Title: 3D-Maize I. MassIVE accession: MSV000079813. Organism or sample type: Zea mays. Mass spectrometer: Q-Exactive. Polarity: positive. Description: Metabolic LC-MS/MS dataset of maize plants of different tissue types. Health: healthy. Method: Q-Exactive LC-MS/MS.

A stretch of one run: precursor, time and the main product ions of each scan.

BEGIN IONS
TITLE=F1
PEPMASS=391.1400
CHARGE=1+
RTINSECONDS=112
85.0290 6
138.0551 6
149.0233 51
163.0388 5
166.0499 97
167.0531 10
177.0545 11
194.0448 100
195.0482 12
212.0552 25
END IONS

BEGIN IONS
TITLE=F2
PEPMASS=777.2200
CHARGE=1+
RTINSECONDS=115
166.0499 76
178.0497 16
194.0448 84
195.0486 10
196.0606 67
208.0637 10
212.0552 33
224.0554 100
225.0593 12
242.0659 28
END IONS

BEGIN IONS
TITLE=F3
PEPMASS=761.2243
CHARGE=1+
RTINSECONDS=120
166.0498 20
178.0499 100
179.0532 11
194.0448 24
196.0605 41
208.0604 83
209.0639 9
212.0552 11
224.0552 16
226.0708 20
END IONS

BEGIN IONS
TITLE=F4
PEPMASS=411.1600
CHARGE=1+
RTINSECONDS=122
176.0319 27
185.0421 100
186.0469 3
203.0551 11
248.0573 9
249.1118 8
259.0459 3
338.0901 3
END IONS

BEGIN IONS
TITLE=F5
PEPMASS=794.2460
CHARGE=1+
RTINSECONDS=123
166.0499 17
181.0370 10
194.0449 17
196.0605 60
197.0639 6
212.0553 11
224.0553 100
225.0589 13
242.0658 54
243.0691 7
END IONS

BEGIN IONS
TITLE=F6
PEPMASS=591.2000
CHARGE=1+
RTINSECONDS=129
177.0575 3
185.0436 5
201.0400 3
202.0626 3
232.0745 19
233.0784 3
351.1080 4
365.1271 5
429.1612 4
591.2050 100
END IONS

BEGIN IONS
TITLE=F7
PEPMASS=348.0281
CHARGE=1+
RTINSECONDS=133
151.9796 16
181.9899 43
209.9848 100
212.0005 22
237.9792 21
239.9957 48
255.9902 54
265.9751 33
307.0007 20
325.0114 16
END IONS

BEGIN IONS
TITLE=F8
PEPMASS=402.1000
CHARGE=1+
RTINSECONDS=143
95.0497 4
110.0603 8
127.0391 3
166.0498 36
167.0556 4
177.0547 3
178.0524 5
194.0448 100
195.0481 13
212.0587 4
END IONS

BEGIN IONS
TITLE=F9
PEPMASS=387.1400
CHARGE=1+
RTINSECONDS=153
155.0701 53
163.0388 74
177.0544 34
264.0778 30
279.1012 42
307.0956 68
323.0965 35
339.1210 36
369.1328 79
387.1431 100
END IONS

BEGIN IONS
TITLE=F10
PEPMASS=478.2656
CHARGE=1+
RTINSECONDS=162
163.0406 11
177.0565 8
209.0834 31
227.1299 12
272.0920 100
283.1586 34
300.0922 48
317.0655 91
318.0709 9
478.2686 9
END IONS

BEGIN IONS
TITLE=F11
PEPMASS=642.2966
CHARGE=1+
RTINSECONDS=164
209.0840 18
261.1491 13
289.1435 20
307.1590 17
325.1703 12
335.1557 11
353.1655 9
427.1958 100
428.1991 23
445.2076 15
END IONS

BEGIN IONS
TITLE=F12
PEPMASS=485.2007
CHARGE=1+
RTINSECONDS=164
81.0709 3
84.0820 4
172.0977 3
323.1530 7
485.1989 100
END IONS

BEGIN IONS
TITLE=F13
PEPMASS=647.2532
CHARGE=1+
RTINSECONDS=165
133.9719 2
174.8298 2
200.8845 2
232.0738 2
331.1041 3
471.2249 3
511.2124 2
521.9794 2
629.2554 11
647.2513 100
END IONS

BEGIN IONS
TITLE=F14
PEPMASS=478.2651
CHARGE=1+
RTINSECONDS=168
85.0297 6
209.0825 2
257.0696 4
272.0914 100
283.1582 2
300.0869 43
302.0456 3
317.0654 55
318.0725 8
318.1021 8
END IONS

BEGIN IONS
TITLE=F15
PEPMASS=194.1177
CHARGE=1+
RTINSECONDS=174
89.0612 5
109.9591 7
113.9655 7
135.0461 52
150.0551 13
163.0390 8
166.0526 9
177.0577 6
178.0526 20
194.1208 100
END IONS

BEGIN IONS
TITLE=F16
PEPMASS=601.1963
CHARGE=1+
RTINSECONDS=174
159.0431 8
203.0425 4
350.0222 5
353.1405 6
437.0858 7
455.0976 7
515.2004 8
557.1990 48
558.2084 7
601.1934 100
END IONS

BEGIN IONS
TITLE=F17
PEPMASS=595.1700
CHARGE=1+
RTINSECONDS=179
85.0297 22
287.0550 100
288.0600 12
299.0541 38
367.0848 16
395.0841 24
413.0946 40
414.0974 8
431.1059 30
449.1164 8
END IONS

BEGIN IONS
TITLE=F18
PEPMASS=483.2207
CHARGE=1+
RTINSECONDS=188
75.0233 4
121.1047 4
239.8377 4
285.1736 4
439.2302 31
483.2204 100
END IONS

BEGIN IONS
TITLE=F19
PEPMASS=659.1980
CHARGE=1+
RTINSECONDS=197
151.0406 6
315.0540 5
316.0604 5
329.0711 8
331.0455 5
331.0809 100
332.0836 19
497.1436 17
498.1524 3
END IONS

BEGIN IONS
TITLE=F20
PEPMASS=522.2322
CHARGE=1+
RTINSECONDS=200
121.0666 13
148.0527 9
149.0614 13
177.0571 21
181.0885 6
191.0702 25
203.1827 13
209.0841 16
237.0755 100
238.0834 12
END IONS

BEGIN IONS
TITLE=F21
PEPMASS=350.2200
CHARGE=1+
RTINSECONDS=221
81.0712 100
84.0820 64
86.0615 64
90.9782 71
103.0689 47
123.1181 50
143.0965 51
202.1101 87
270.8023 48
350.2154 71
END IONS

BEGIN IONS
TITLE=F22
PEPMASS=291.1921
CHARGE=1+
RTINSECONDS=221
81.0713 14
87.0455 64
101.0612 43
123.1184 11
145.0511 6
172.0967 100
173.1030 13
186.1153 75
202.1102 12
275.2055 12
END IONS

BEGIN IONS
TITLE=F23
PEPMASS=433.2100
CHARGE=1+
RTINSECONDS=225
83.0506 7
111.0444 12
123.1184 6
129.0561 6
155.0703 100
156.0740 10
173.0808 19
217.1068 13
389.1806 11
433.2067 32
END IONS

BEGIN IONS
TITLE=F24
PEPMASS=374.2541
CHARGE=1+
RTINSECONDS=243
81.0712 17
95.0870 14
105.0713 17
107.0870 22
119.0870 14
123.1186 14
133.1026 18
257.1946 17
275.2003 100
276.2080 19
END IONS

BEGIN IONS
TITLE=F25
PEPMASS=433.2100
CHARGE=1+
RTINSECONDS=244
83.0506 8
111.0443 13
127.0770 5
143.0959 4
155.0702 100
156.0759 11
173.0810 21
217.1105 17
389.1803 10
433.2066 39
END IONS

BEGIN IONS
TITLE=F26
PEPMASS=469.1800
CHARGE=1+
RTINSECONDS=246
87.0453 7
133.0657 18
231.1805 5
282.9073 5
295.3075 6
319.1212 6
381.0909 5
469.1819 100
END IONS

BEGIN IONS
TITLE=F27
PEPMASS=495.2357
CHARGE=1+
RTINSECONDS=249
111.0444 19
137.0597 100
231.1779 24
249.1846 22
277.1796 96
278.1830 24
295.1897 39
351.2163 67
352.2265 14
383.2420 16
END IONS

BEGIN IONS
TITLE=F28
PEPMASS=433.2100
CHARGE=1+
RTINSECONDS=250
83.0506 7
111.0445 17
127.0769 5
129.0562 5
155.0702 100
156.0737 11
173.0809 24
217.1073 15
389.1797 10
433.2069 31
END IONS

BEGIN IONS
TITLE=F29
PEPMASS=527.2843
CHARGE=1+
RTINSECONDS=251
81.0709 7
97.0295 7
133.1024 8
275.2047 18
291.1946 46
315.0544 16
331.0815 100
332.0913 24
349.2421 19
365.2394 17
END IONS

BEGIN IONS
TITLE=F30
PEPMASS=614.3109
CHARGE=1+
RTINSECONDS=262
81.0713 9
168.0844 15
231.0441 12
270.1033 17
296.1675 45
398.1866 35
399.1935 16
467.2574 100
468.2599 35
539.2913 8
END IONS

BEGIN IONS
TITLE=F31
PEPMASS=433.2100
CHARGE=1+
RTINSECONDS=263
83.0506 7
111.0457 14
127.0770 5
129.0561 5
155.0703 100
156.0739 8
173.0834 23
217.1068 15
389.1811 8
433.2073 41
END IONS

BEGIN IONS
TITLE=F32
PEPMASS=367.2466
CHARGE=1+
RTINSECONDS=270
81.0712 10
90.9776 5
93.0715 4
95.0871 4
145.1028 4
147.1183 4
275.2043 11
333.2062 4
356.8433 4
367.2460 100
END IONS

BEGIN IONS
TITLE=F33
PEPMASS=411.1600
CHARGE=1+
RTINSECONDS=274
164.9508 3
195.1882 3
240.8392 3
298.8528 3
411.1618 100
END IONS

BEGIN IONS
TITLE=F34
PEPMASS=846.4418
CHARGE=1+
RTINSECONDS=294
107.0858 5
119.0857 100
120.0890 9
129.0547 3
135.0805 29
136.0838 3
147.0650 3
281.1381 6
415.2113 17
416.2144 5
END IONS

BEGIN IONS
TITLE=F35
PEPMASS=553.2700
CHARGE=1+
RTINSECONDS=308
147.8646 4
216.1455 3
390.4117 4
407.3170 4
553.2773 100
END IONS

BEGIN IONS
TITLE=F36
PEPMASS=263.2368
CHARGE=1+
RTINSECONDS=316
81.0705 92
93.0704 24
95.0860 100
107.0859 26
109.1014 59
121.1013 32
123.1169 33
133.1013 24
161.1324 24
245.2261 54
END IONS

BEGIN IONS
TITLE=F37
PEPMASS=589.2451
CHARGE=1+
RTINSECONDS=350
85.0766 5
471.2169 4
472.2232 3
473.2345 3
485.2331 14
486.2375 6
529.2231 16
530.2281 12
531.2366 7
589.2440 100
END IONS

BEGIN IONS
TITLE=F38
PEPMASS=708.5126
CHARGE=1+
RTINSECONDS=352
383.1403 29
439.2029 56
495.2655 100
496.2689 40
551.3280 45
552.3317 20
607.3907 44
608.3937 22
663.4528 34
664.4561 20
END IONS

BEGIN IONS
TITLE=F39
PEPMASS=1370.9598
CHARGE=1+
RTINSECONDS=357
439.2030 50
440.2062 20
495.2656 100
496.2690 47
551.3281 49
552.3316 26
607.3907 48
608.3939 32
663.4531 79
664.4565 60
END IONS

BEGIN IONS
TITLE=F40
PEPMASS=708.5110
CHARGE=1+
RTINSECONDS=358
383.1404 29
439.2030 56
495.2655 100
496.2689 42
551.3281 49
552.3315 23
607.3907 47
608.3940 25
663.4529 36
664.4564 23
END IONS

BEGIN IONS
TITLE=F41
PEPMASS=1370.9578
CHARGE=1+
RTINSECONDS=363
383.1402 16
439.2031 45
495.2655 100
496.2689 29
551.3280 55
552.3314 19
607.3907 54
608.3937 20
663.4530 85
664.4564 37
END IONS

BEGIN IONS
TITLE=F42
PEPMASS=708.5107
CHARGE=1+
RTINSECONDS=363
383.1404 25
439.2031 51
495.2657 100
496.2690 39
551.3282 46
552.3319 22
607.3910 39
608.3942 23
663.4532 30
664.4568 19
END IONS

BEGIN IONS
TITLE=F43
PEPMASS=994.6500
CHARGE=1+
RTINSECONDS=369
251.0504 19
307.1095 42
363.1717 100
364.1824 18
419.2336 48
420.2484 14
475.2961 42
476.3087 13
520.3549 80
521.3596 23
END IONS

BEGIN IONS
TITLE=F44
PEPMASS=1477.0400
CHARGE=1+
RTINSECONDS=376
81.0713 23
93.0712 13
95.0870 20
107.0871 12
109.1027 17
121.1018 17
261.2254 12
335.2584 41
573.4875 100
574.4911 32
END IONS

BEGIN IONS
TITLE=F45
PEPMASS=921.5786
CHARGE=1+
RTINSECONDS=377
450.2092 8
497.2537 100
498.2568 38
555.2677 15
570.2921 19
581.2399 50
582.2444 48
583.2617 22
625.2755 8
643.2714 35
END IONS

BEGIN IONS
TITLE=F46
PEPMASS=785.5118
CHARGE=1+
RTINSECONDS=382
81.0712 14
86.0980 14
95.0870 10
184.0733 100
185.0797 12
507.2950 20
508.2175 23
508.2986 8
519.2936 26
785.5163 96
END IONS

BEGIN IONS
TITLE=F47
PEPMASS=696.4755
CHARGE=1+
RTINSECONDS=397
383.1384 37
439.2032 60
493.2531 32
511.2606 100
512.2647 41
567.3231 69
623.3867 80
624.3889 47
679.4480 62
680.4538 33
END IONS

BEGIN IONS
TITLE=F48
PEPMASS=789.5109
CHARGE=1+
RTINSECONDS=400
81.0712 3
198.9741 16
313.2811 2
483.2991 2
511.2893 14
512.3007 4
533.2724 20
534.2759 7
613.4922 4
789.5126 100
END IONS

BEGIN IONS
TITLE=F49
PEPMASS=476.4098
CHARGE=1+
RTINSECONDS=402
83.0868 10
95.0870 13
151.0755 20
165.0933 12
167.0701 100
168.0758 14
193.0885 14
207.1019 21
431.3522 93
432.3551 44
END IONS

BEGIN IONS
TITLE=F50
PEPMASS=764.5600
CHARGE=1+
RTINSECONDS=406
81.0711 1
95.0870 2
195.0030 11
348.2940 1
482.3063 3
574.5015 1
575.5011 4
576.5134 1
593.4648 2
764.5640 100
END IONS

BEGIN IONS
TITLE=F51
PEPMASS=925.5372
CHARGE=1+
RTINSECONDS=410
472.1829 9
524.1787 9
556.1934 15
597.1987 21
605.2358 11
629.2246 100
630.2272 59
631.2278 17
647.2324 23
648.2387 15
END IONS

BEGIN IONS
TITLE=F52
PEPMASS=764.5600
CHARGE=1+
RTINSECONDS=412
81.0714 2
95.0866 1
109.1026 1
195.0029 15
482.3176 2
574.5031 1
575.5021 6
576.5111 2
593.4633 1
764.5641 100
END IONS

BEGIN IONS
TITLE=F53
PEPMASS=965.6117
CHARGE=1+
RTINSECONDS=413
85.0298 6
97.0298 5
347.1010 6
405.1371 11
681.3442 15
682.3622 6
683.3623 12
685.3789 10
687.4035 6
965.6160 100
END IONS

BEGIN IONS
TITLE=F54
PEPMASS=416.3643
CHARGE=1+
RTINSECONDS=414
122.0728 2
150.0675 22
151.0753 100
152.0795 14
164.0832 4
177.0910 5
191.1065 27
192.1100 5
205.1221 3
416.3646 75
END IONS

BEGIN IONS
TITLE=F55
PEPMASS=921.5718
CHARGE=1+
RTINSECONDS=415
497.2546 100
498.2576 31
569.2253 28
581.2393 90
582.2416 74
599.2691 25
625.2787 29
642.2684 30
643.2726 47
921.5701 30
END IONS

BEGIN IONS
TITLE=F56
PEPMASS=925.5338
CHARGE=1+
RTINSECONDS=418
524.1801 13
556.1926 17
557.2123 14
597.2009 17
605.2334 14
629.2236 100
630.2278 61
631.2213 18
647.2343 28
648.2479 13
END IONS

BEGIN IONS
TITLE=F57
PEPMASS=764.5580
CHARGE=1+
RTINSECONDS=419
81.0712 10
95.0871 7
109.1027 6
121.1022 4
195.0030 69
574.5043 7
575.5021 22
576.5021 10
593.4535 10
764.5638 100
END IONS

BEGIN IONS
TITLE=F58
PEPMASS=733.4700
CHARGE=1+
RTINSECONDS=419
81.0705 18
95.0870 17
109.1024 9
134.9818 100
599.5154 11
620.4911 11
621.4834 77
622.4874 39
623.5106 12
733.4720 29
END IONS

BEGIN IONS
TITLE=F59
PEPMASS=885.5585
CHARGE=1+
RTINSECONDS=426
519.2419 8
547.2337 100
548.2368 40
549.2442 10
579.2596 15
580.2596 6
606.2433 16
607.2540 86
608.2585 40
609.2654 10
END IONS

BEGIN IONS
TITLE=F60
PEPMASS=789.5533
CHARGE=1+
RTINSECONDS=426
91.0403 5
95.0870 5
109.1028 3
198.9742 23
511.3282 14
512.3370 5
519.2924 28
520.2956 10
535.3002 5
789.5508 100
END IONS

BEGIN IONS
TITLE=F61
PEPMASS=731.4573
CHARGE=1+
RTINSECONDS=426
81.0704 22
93.0712 10
95.0869 19
134.9818 100
597.4862 12
601.5273 9
619.4694 64
620.4735 32
621.4826 41
731.4567 48
END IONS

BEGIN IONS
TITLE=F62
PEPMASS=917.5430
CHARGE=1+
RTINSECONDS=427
533.2296 11
561.2169 25
579.2233 100
580.2254 39
593.2475 9
621.2480 16
623.2634 13
638.2518 15
639.2433 67
640.2481 37
END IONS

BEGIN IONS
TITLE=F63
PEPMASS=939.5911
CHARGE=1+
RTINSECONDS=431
556.1950 52
557.1975 24
629.2235 69
630.2269 40
631.2242 12
659.3614 15
661.2497 36
662.2531 20
683.3607 27
939.5997 100
END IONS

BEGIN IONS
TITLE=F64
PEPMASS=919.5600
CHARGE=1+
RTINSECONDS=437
267.1492 64
268.1566 17
285.1627 12
581.2518 14
597.2437 7
598.2537 17
599.2583 13
623.2624 13
641.2616 100
642.2642 51
END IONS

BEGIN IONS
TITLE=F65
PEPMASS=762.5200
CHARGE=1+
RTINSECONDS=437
81.0712 20
85.1025 6
93.0712 14
95.0860 18
109.1027 14
121.1023 9
572.4867 10
573.4868 100
574.4916 49
575.5018 38
END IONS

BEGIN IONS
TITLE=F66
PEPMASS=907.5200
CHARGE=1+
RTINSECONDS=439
495.1656 27
496.1694 24
553.2205 46
554.2229 22
569.2027 100
570.2052 57
571.2067 18
628.2149 45
629.2216 73
630.2209 39
END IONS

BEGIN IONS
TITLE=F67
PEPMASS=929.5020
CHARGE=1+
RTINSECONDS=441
574.1818 58
575.1883 100
576.1901 42
577.1880 12
591.1844 21
592.1855 12
619.1772 12
651.2061 49
652.2091 26
653.2090 4
END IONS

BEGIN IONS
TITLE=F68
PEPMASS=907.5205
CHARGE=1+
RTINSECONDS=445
495.1657 24
496.1695 26
541.2083 18
553.2208 26
569.2029 100
570.2057 55
597.1972 22
628.2161 56
629.2212 82
630.2216 42
END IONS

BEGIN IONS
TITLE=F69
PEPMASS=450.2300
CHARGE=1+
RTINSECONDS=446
83.0504 3
97.1023 3
111.0456 13
155.0703 100
156.0746 7
173.0834 26
217.1101 16
389.1874 13
433.2063 87
434.2099 29
END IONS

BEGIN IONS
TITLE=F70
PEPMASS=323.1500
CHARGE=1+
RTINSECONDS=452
83.0870 1
87.0452 2
90.9684 1
95.0869 2
123.1179 2
162.9257 1
230.8726 1
251.1298 10
252.1329 1
323.1466 100
END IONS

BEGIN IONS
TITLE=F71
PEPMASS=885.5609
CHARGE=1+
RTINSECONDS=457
475.2115 6
519.2402 10
547.2336 77
548.2369 32
579.2598 11
580.2637 5
606.2459 15
607.2540 100
608.2578 46
609.2615 6
END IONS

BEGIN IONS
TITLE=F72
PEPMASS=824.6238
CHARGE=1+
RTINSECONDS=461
184.0754 4
416.0668 1
599.4704 2
626.6053 2
632.6123 1
725.8329 1
756.4677 2
757.4772 2
801.5084 2
824.6212 100
END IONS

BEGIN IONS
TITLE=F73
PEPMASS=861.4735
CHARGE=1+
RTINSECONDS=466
184.0734 24
270.9862 20
329.0271 29
375.2503 20
583.2528 44
605.2363 31
635.4648 77
636.4670 37
637.4783 26
861.4759 100
END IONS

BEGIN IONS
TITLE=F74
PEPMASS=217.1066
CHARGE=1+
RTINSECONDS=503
83.0505 13
87.0446 19
111.0457 33
129.0562 15
155.0701 79
158.0811 20
173.0808 42
194.9436 100
212.9575 12
217.1058 84
END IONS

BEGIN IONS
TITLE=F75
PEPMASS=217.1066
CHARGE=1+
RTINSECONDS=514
87.0455 14
101.0612 12
111.0445 23
129.0565 11
155.0701 62
157.0260 25
158.0813 20
173.0810 40
194.9436 100
217.1096 63
END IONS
